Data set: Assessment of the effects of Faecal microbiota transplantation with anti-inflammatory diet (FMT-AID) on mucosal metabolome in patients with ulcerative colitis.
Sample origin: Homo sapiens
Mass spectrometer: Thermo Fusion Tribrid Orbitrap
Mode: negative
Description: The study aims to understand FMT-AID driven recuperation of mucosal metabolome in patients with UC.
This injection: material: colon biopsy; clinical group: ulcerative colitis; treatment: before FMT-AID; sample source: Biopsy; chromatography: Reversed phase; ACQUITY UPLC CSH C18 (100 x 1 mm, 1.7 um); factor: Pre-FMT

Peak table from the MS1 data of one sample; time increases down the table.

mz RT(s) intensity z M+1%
116.915 432 7.0e3 - -
115.004 432 6.7e3 - -
144.045 434 8.1e4 - -
220.062 434 2.9e4 - -
131.068 434 2.5e4 - -
334.021 434 2.1e4 - -
401.204 434 2.1e4 - -
478.267 434 1.6e4 - -
257.103 434 1.6e4 - -
373.209 434 1.6e4 - -
243.135 434 1.3e4 - -
222.950 434 9.0e3 - -
161.082 434 8.4e3 - -
196.062 434 7.6e3 - -
273.052 434 6.5e3 - -
274.036 436 1.3e5 - -
177.019 436 2.1e4 - -
131.075 436 1.9e4 - -
239.093 436 1.5e4 - -
348.107 436 1.5e4 - -
325.976 436 1.4e4 - -
239.997 436 1.3e4 - -
253.056 436 1.1e4 - -
502.252 436 8.7e3 - -
261.029 438 1.2e5 - -
85.066 438 8.7e4 - -
285.132 438 8.5e4 - -
213.994 438 5.2e4 - -
275.994 438 5.1e4 - -
267.047 438 5.1e4 - -
495.210 438 5.0e4 - -
329.017 438 4.4e4 - -
189.030 438 3.9e4 - -
203.073 438 2.9e4 - -
271.136 438 2.7e4 - -
293.114 438 2.6e4 - -
335.034 438 2.5e4 - -
460.241 438 2.2e4 - -
397.004 438 2.2e4 - -
175.078 438 2.1e4 - -
243.085 438 2.1e4 - -
230.997 438 2.1e4 - -
157.068 438 1.9e4 - -
559.226 438 1.7e4 - -
270.989 438 1.4e4 - -
343.981 438 1.2e4 - -
232.997 438 1.2e4 - -
191.027 438 1.2e4 - -
251.021 438 8.6e3 - -
271.024 438 8.5e3 - -
251.031 438 7.7e3 - -
403.021 438 7.5e3 - -
177.074 438 7.0e3 - -
181.051 438 6.7e3 - -
575.198 440 4.5e4 - -
131.088 440 3.5e4 - -
701.301 440 1.9e4 - -
113.061 440 1.4e4 - -
167.035 440 1.4e4 - -
559.310 440 1.4e4 - -
429.236 440 1.3e4 - -
328.224 440 1.2e4 - -
746.337 440 1.0e4 - -
464.992 440 9.9e3 - -
285.005 440 8.0e3 - -
148.939 440 6.9e3 - -
225.113 441 1.1e5 - -
542.736 441 5.8e4 2 46
696.358 441 4.3e4 - -
90.993 441 3.1e4 - -
131.054 441 2.4e4 - -
598.321 441 2.3e4 - -
89.026 441 1.9e4 - -
673.353 441 1.8e4 - -
390.171 441 1.7e4 - -
455.251 441 1.1e4 - -
112.988 441 1.0e4 - -
370.018 441 8.7e3 - -
615.300 441 7.4e3 - -
528.268 443 4.3e4 - -
324.529 443 1.4e4 - -
371.230 443 1.4e4 - -
500.309 443 1.1e4 - -
659.305 443 1.0e4 - -
415.220 443 9.9e3 - -
444.247 443 8.9e3 - -
174.960 443 7.8e3 - -
277.156 445 3.5e4 - -
203.093 445 2.9e4 - -
145.050 445 1.9e4 - -
321.094 445 1.7e4 - -
391.199 445 1.6e4 - -
506.189 445 1.5e4 - -
256.025 445 9.3e3 - -
272.967 445 8.8e3 - -
219.041 445 8.4e3 - -
537.184 445 7.2e3 - -
845.887 447 1.0e5 2 81
659.363 447 8.1e4 1 33
889.404 447 5.1e4 2 86
